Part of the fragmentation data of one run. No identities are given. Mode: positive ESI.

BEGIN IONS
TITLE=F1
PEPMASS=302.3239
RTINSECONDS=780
284.297 100
254.282 26
91.054 21
285.298 20
231.900 18
238.894 16
261.894 13
226.883 13
254.915 13
269.922 12
240.271 12
276.912 12
279.902 11
212.238 10
292.910 10
117.962 9
300.255 9
140.065 9
243.918 9
260.906 9
95.107 9
113.063 9
156.975 9
203.883 9
216.193 9
242.917 9
253.892 9
286.296 9
147.115 8
161.097 8
222.030 8
228.873 8
237.048 8
242.161 8
276.897 8
114.967 8
END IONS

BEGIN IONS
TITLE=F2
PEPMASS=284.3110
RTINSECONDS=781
261.896 100
279.907 82
228.893 74
233.902 64
254.884 58
259.899 42
220.879 41
263.886 38
236.878 38
251.912 35
235.895 34
123.078 30
224.888 30
237.008 30
208.926 26
109.101 26
179.046 25
209.883 25
148.961 24
172.135 24
247.893 24
249.917 24
249.946 24
262.903 24
169.201 23
216.880 23
263.963 23
126.968 22
151.035 22
188.945 22
231.062 22
255.196 22
257.026 22
269.921 22
272.862 22
162.126 22
END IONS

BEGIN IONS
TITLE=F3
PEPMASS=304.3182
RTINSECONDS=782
91.054 100
212.239 90
113.058 31
248.877 24
213.241 23
254.906 14
253.904 14
213.230 14
152.948 10
233.900 10
240.020 10
163.961 9
188.990 9
228.935 9
238.906 9
258.872 9
265.014 9
269.929 9
193.020 9
237.062 9
200.106 8
138.016 8
140.986 8
225.918 8
232.932 8
238.003 8
102.965 8
193.037 8
227.873 8
230.866 8
239.891 8
241.882 8
255.920 8
262.900 8
102.090 8
257.888 8
END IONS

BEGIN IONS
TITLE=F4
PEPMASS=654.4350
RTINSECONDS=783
592.388 100
610.410 71
611.417 58
611.398 55
610.371 36
533.320 35
654.433 24
331.106 24
118.086 22
551.310 22
313.100 17
562.353 16
533.295 16
590.382 16
143.027 16
267.173 16
610.466 15
611.370 15
452.470 14
227.100 14
467.373 14
572.355 14
589.078 13
223.085 13
423.720 12
111.059 12
95.083 12
293.825 11
477.727 11
612.423 11
137.002 11
274.977 11
235.079 11
282.185 11
532.297 11
567.660 11
END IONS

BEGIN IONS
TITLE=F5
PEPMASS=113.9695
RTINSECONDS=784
98.006 100
99.010 63
107.014 57
105.025 31
86.060 30
106.950 26
95.945 20
98.037 13
84.915 12
END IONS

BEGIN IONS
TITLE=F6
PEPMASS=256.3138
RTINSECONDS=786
233.902 100
228.895 60
251.906 54
135.968 46
222.889 27
228.935 23
116.972 23
240.100 23
251.944 23
231.884 22
133.982 20
210.922 20
234.905 20
133.972 18
253.914 17
235.899 16
202.999 15
225.081 15
210.947 15
150.941 14
156.893 14
218.998 14
225.070 14
103.058 14
116.005 14
225.906 14
250.047 14
117.971 14
222.169 14
233.013 14
234.054 14
252.956 14
163.956 13
185.950 13
193.912 13
240.017 13
END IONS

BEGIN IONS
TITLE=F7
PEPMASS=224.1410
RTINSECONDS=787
165.055 100
93.068 68
91.054 48
177.959 30
107.048 23
166.056 20
120.060 18
119.086 17
148.964 16
121.067 15
91.070 14
222.114 13
132.968 13
93.087 12
133.975 12
163.035 10
103.957 10
89.044 9
119.061 9
152.983 9
147.114 8
190.128 8
151.983 8
116.974 8
119.111 8
122.069 8
162.981 8
94.074 8
77.038 7
95.049 7
131.886 7
114.954 7
121.079 7
132.959 7
168.970 7
102.974 7
END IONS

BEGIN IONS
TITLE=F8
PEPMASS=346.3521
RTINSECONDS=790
328.322 100
310.311 85
311.312 15
292.300 15
329.324 14
310.344 8
280.300 8
293.288 7
298.305 7
328.354 5
328.383 4
END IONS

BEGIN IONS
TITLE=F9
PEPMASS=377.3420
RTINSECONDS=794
157.102 100
159.118 86
350.911 61
139.054 53
234.884 51
312.839 51
142.085 49
286.883 45
197.114 43
223.149 43
315.921 41
330.835 41
120.003 39
95.086 35
182.102 35
307.242 35
329.823 35
354.839 35
290.860 34
342.911 34
362.053 34
125.099 33
201.908 32
213.887 32
223.135 32
230.959 32
158.103 31
159.132 31
235.866 31
279.929 31
281.992 31
312.797 31
348.898 31
149.129 30
158.937 30
191.901 30
END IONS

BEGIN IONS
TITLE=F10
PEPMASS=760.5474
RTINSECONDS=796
575.505 100
576.508 30
575.537 12
119.047 11
573.470 9
109.100 9
224.118 9
240.243 9
123.120 9
184.070 8
575.570 8
95.084 8
703.930 8
155.009 7
663.299 7
377.076 7
350.278 6
348.838 6
153.128 6
313.263 6
564.928 6
156.050 6
196.009 6
199.019 6
246.151 6
433.124 6
551.024 6
574.391 6
720.453 6
253.136 5
259.197 5
448.053 5
103.042 5
341.068 5
350.264 5
403.738 5
END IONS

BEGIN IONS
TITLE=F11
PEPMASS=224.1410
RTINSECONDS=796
165.056 100
91.054 70
121.065 63
93.070 49
148.959 32
155.976 21
224.143 21
122.069 18
92.063 15
200.969 15
171.985 13
117.982 12
169.039 12
122.058 11
151.992 11
159.974 10
80.058 9
93.958 8
104.063 8
114.956 8
166.079 8
188.966 8
165.090 8
77.037 8
95.046 8
108.062 8
119.048 8
219.068 8
79.055 8
86.062 8
105.043 8
124.121 8
167.057 8
171.970 8
103.055 7
222.160 7
END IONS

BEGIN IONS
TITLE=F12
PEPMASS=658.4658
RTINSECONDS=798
202.100 100
246.092 98
184.093 29
202.119 21
247.093 20
596.426 15
204.095 14
169.068 12
201.094 12
614.426 11
615.433 10
183.084 9
377.328 9
143.027 8
377.340 8
203.103 8
248.084 7
118.084 7
614.448 7
246.129 6
597.427 6
118.094 6
616.444 5
END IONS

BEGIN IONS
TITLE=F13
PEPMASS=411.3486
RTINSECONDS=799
393.312 100
365.908 57
370.889 46
183.118 41
217.121 40
310.807 40
286.815 39
308.820 34
388.230 34
394.304 34
194.100 32
266.909 32
347.888 32
316.853 31
267.192 30
360.815 29
95.049 28
117.979 28
207.879 26
225.127 26
227.134 26
353.057 25
327.838 25
348.875 25
367.139 25
388.800 25
389.178 25
119.084 24
143.085 24
163.147 24
219.875 24
342.817 24
343.827 24
349.216 24
150.047 23
197.120 23
END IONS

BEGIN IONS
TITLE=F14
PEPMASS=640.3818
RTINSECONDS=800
622.341 100
337.275 71
556.320 46
533.508 42
556.296 38
210.063 37
393.792 37
556.825 35
533.016 34
186.111 33
196.005 32
288.824 32
445.923 32
512.738 32
81.069 31
161.038 31
279.962 31
539.685 31
224.145 30
391.737 30
404.738 30
238.017 30
273.912 30
330.042 30
543.258 30
188.088 29
199.174 29
315.829 29
515.092 29
185.031 28
212.877 28
362.021 28
371.089 28
386.076 28
539.351 28
558.307 28
END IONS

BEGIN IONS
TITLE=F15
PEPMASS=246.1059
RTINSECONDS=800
184.090 100
143.027 68
202.099 54
169.068 45
181.975 30
118.085 28
101.016 25
115.031 21
133.974 20
229.896 16
220.884 14
161.970 14
179.981 13
230.889 12
135.966 12
137.059 11
166.966 11
82.054 11
203.102 11
156.892 10
162.013 10
173.096 10
158.951 10
204.967 10
94.065 9
104.955 9
202.034 9
205.094 9
93.970 9
94.941 9
100.073 9
151.986 9
116.053 9
138.036 9
84.962 8
118.952 8
END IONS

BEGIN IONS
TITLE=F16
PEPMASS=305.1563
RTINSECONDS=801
193.012 100
211.025 24
193.027 15
165.017 13
194.017 13
193.042 6
109.028 6
81.033 5
END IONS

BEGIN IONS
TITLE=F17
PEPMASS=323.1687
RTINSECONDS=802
193.013 100
305.138 63
165.018 28
211.023 17
109.028 16
137.022 16
306.144 10
194.016 8
193.036 6
81.034 4
END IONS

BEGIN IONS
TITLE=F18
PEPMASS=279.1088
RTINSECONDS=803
173.051 100
219.057 88
176.982 84
183.037 50
171.035 35
149.024 31
241.078 31
201.048 29
136.950 28
150.025 28
119.080 28
141.068 28
149.062 28
159.970 28
185.096 26
249.994 25
169.953 24
206.913 24
233.191 24
93.059 23
155.053 23
206.984 23
220.066 23
250.907 23
152.069 22
187.947 22
207.905 22
213.125 22
261.220 22
200.005 21
218.027 21
239.053 21
264.922 21
190.935 20
203.993 20
231.010 20
END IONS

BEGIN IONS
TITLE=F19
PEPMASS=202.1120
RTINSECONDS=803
84.957 100
133.974 57
132.958 53
151.983 33
125.985 32
114.959 31
177.042 29
151.012 24
114.985 24
116.973 23
104.950 22
130.970 21
152.000 21
156.975 21
164.951 21
198.967 21
156.994 20
167.002 20
179.987 20
145.036 19
148.967 19
120.961 19
135.004 19
102.982 18
162.005 18
91.964 17
150.956 17
173.998 17
197.990 17
127.981 16
102.968 16
120.978 16
195.041 16
147.971 15
167.075 15
179.025 15
END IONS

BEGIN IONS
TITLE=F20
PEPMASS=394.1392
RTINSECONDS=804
347.878 100
266.884 80
197.135 77
281.990 73
214.963 67
322.810 65
143.005 61
211.147 61
226.885 55
242.976 55
346.863 53
135.996 52
228.868 52
218.977 50
272.884 50
305.858 50
99.007 48
225.870 48
242.957 48
246.898 48
347.918 48
154.073 47
175.001 47
213.078 47
277.004 47
320.948 47
331.872 47
332.955 47
269.195 45
294.815 45
335.922 45
347.947 45
350.017 45
125.128 44
163.018 44
232.929 44
END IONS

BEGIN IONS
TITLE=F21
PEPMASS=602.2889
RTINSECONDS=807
268.004 100
322.015 93
584.245 86
584.238 75
140.071 41
269.003 41
585.242 36
184.075 32
104.108 32
95.088 30
286.034 29
262.934 28
130.049 28
322.038 27
587.249 26
283.996 24
509.541 24
262.958 23
323.011 21
538.100 21
451.705 21
213.033 20
278.039 20
137.129 20
220.927 20
439.834 20
266.991 19
189.133 18
216.918 18
347.042 18
517.826 18
206.937 18
242.926 18
366.843 18
538.928 18
158.026 17
END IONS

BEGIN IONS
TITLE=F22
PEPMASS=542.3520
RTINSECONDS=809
483.245 100
412.759 88
178.123 70
344.812 59
202.097 57
470.757 57
499.970 51
209.119 49
477.965 48
326.807 44
334.249 44
510.097 44
267.868 43
402.988 43
404.732 43
224.971 42
315.834 42
341.314 42
394.754 42
360.125 39
442.033 39
454.743 39
461.765 39
106.951 38
168.980 38
453.803 38
146.984 37
177.166 37
268.908 37
299.012 37
368.031 37
391.758 37
413.049 37
186.080 36
286.042 36
294.907 36
END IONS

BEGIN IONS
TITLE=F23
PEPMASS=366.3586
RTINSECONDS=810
307.264 100
308.267 25
95.087 11
307.325 7
END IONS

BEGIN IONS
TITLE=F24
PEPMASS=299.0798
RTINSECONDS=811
251.908 100
233.902 98
266.995 95
283.027 72
225.040 62
267.998 48
226.043 46
253.901 44
247.008 42
238.916 40
239.171 38
192.909 37
215.206 36
233.927 34
139.113 33
95.047 32
148.978 32
134.089 30
220.875 30
237.887 30
266.919 30
203.108 29
214.905 29
259.900 29
172.004 27
210.918 27
214.986 27
230.873 27
233.972 27
89.070 26
161.009 26
175.011 26
223.884 26
237.003 26
255.893 26
92.055 25
END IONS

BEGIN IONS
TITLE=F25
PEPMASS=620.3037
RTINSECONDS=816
576.257 100
584.243 38
577.255 36
268.008 36
322.016 30
340.023 25
585.238 22
283.993 21
103.090 19
262.940 17
585.249 15
300.008 15
602.267 14
104.114 14
407.297 13
314.030 13
332.046 13
102.091 12
178.123 12
242.940 11
538.020 11
574.253 11
284.036 11
604.244 11
219.135 10
550.740 10
375.994 10
582.694 10
281.915 10
542.207 10
430.005 9
448.258 9
415.055 9
205.046 9
249.075 9
262.196 9
END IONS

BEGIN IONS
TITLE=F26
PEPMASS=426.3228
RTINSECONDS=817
328.320 100
310.314 21
329.325 21
328.348 17
292.303 14
330.332 10
212.880 7
294.285 7
361.839 6
334.811 5
308.803 5
98.987 5
127.933 4
173.979 4
97.106 4
279.908 4
371.160 4
424.209 4
332.793 4
END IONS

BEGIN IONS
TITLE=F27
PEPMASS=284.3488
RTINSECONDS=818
251.909 100
279.905 92
228.894 81
233.898 69
238.875 54
210.884 44
148.963 41
235.896 36
251.930 32
256.894 26
261.906 25
133.974 24
236.877 21
256.915 19
210.927 18
277.912 17
246.900 17
262.905 17
269.920 17
115.961 16
234.898 16
231.901 16
238.913 16
236.911 15
243.944 15
116.974 15
234.277 15
279.888 13
131.995 13
281.902 13
261.878 12
263.896 12
125.100 12
240.872 12
231.176 11
262.891 11
END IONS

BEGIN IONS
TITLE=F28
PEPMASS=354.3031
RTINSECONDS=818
103.072 100
351.829 35
219.878 34
296.294 33
221.881 31
235.893 30
268.903 29
169.880 27
148.959 25
253.902 25
133.975 25
99.988 22
140.065 21
253.867 20
260.081 20
269.876 20
171.028 20
229.944 20
316.793 20
261.049 19
221.066 18
257.925 18
321.307 18
176.948 18
247.086 18
296.906 18
163.139 17
211.920 17
214.011 17
327.904 17
332.918 17
338.937 17
115.964 17
122.103 17
184.064 17
219.902 17
END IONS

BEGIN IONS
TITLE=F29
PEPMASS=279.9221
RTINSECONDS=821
149.023 100
150.026 21
149.045 17
173.054 15
219.059 15
167.036 12
128.059 9
258.901 9
171.054 9
217.894 9
278.101 9
171.036 8
175.153 8
158.970 8
163.965 8
183.033 8
176.989 8
209.885 8
213.865 7
140.074 7
172.955 7
237.890 7
121.040 7
154.981 7
118.965 7
167.055 7
192.087 7
254.924 7
275.859 7
91.964 6
123.000 6
131.978 6
253.887 6
152.060 6
171.026 6
201.943 6
END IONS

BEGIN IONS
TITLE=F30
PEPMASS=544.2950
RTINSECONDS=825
207.999 100
374.777 39
418.740 36
510.218 33
228.951 29
373.337 27
171.114 26
288.895 26
367.776 26
396.761 26
216.954 25
462.720 25
174.997 24
330.871 24
463.932 23
181.987 23
495.819 23
305.974 22
425.310 22
454.815 22
487.733 22
88.040 21
252.078 21
344.855 21
381.126 21
407.997 21
422.728 21
503.199 21
504.708 21
518.631 21
119.079 20
184.076 20
208.031 20
213.000 20
497.720 20
498.116 20
END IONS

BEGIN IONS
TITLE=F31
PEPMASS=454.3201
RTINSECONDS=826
313.273 100
314.276 35
282.276 13
393.240 11
436.278 9
313.313 7
216.063 7
END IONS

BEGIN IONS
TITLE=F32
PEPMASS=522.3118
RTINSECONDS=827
337.275 100
338.279 45
184.071 33
520.340 31
337.301 20
124.999 19
303.835 11
337.249 9
184.090 7
503.134 7
350.274 7
400.798 6
125.012 6
371.111 6
495.841 6
359.329 5
478.180 5
420.726 5
233.900 5
434.737 5
516.702 5
118.090 4
411.747 4
162.116 4
345.793 4
418.784 4
440.792 4
454.756 4
83.018 4
260.110 4
314.812 4
237.939 4
253.112 4
380.750 4
431.301 4
446.803 4
END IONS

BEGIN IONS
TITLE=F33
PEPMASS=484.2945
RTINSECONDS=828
299.259 100
379.223 33
300.261 14
173.016 11
403.822 11
335.821 10
106.047 8
299.288 8
260.046 8
397.738 8
111.120 8
168.076 8
435.789 7
464.708 7
144.066 7
151.148 7
238.131 7
302.823 7
336.133 7
116.997 7
249.131 7
299.015 7
381.826 7
193.923 7
313.816 7
438.814 7
184.072 6
309.110 6
342.817 6
408.792 6
211.145 6
325.729 6
181.952 6
238.256 6
274.906 6
281.969 6
END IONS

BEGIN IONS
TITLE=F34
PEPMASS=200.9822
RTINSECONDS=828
133.972 100
151.985 46
136.952 44
141.959 41
148.962 41
155.973 39
131.978 36
135.993 35
133.989 35
177.957 33
132.996 28
123.006 26
162.009 25
172.097 25
114.962 24
147.997 24
118.937 24
167.981 24
81.071 23
83.928 23
91.939 23
159.973 23
100.091 22
130.946 22
142.933 22
118.989 21
199.144 20
132.980 20
116.957 19
132.966 19
116.975 18
130.977 18
117.070 17
126.930 17
132.956 17
134.974 17
END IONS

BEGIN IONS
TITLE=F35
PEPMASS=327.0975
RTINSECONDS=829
261.895 100
152.062 71
263.887 63
281.905 52
327.099 49
279.906 44
256.890 36
251.907 28
230.890 26
261.909 26
233.038 23
169.063 22
117.972 21
133.974 21
116.973 20
215.024 19
280.906 18
168.062 18
246.907 17
238.917 17
258.890 16
283.915 16
150.954 16
210.929 16
148.958 15
153.068 15
228.089 15
233.896 15
228.897 15
253.917 14
175.009 13
278.846 13
251.048 12
260.896 12
150.051 12
229.895 12
END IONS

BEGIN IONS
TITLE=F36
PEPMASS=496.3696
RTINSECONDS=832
184.073 100
104.107 29
125.001 29
477.817 17
451.760 12
325.818 12
496.374 11
321.817 10
287.814 9
453.764 9
478.337 8
283.774 8
225.042 8
236.143 8
320.832 8
487.733 8
494.564 8
294.855 7
340.862 7
468.964 7
251.910 7
285.822 7
86.099 7
210.925 7
400.885 7
402.803 7
191.882 6
323.195 6
183.968 6
430.837 6
317.864 6
319.830 6
354.116 6
403.058 6
429.909 6
456.756 6
END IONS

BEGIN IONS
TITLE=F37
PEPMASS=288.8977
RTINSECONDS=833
240.872 100
263.891 76
230.887 54
258.881 41
213.890 39
150.957 31
255.916 30
150.971 29
237.064 27
262.878 26
137.041 26
231.942 22
266.906 22
271.917 22
127.075 21
221.096 21
221.993 21
286.908 21
288.895 21
106.090 20
140.066 20
214.167 20
235.941 20
267.908 20
150.028 20
177.951 20
249.919 20
255.891 20
262.863 20
284.331 20
206.856 19
240.895 19
265.972 19
94.949 18
133.987 18
185.892 18
END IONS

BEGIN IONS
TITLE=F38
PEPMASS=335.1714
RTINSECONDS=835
288.880 100
286.883 81
290.881 46
220.884 33
230.875 28
201.872 25
270.862 25
228.882 21
199.878 20
290.866 20
211.894 19
252.906 19
228.892 18
313.870 17
192.909 17
239.887 17
290.845 16
135.969 16
208.095 15
140.985 15
171.879 14
230.893 14
241.100 14
265.084 14
234.938 12
311.891 12
133.988 12
167.883 12
219.072 12
251.060 12
118.084 12
227.014 12
264.899 12
177.986 11
202.006 11
277.271 11
END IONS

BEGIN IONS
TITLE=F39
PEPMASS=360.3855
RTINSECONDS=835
91.055 100
352.838 56
268.303 51
140.069 41
135.966 35
298.187 29
268.329 27
329.821 27
264.922 25
313.068 25
239.034 24
335.889 24
261.893 23
117.957 22
137.969 22
236.868 22
242.023 22
245.014 22
319.967 22
148.954 22
179.997 22
223.934 22
294.931 22
303.703 22
358.401 22
99.048 21
191.178 21
198.986 21
204.881 21
257.139 21
307.806 21
146.000 20
189.019 20
223.872 20
318.886 20
133.974 20
END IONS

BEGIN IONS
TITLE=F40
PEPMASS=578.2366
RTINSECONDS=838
473.158 100
475.153 45
474.165 35
476.156 11
477.155 9
181.051 8
471.156 8
228.936 7
264.964 6
183.033 6
293.986 6
249.938 6
190.924 5
183.048 5
279.958 5
473.224 5
293.167 5
252.971 5
292.158 5
167.049 5
222.086 5
250.960 5
320.988 4
179.034 4
185.045 4
167.000 4
193.033 4
280.993 4
475.191 4
END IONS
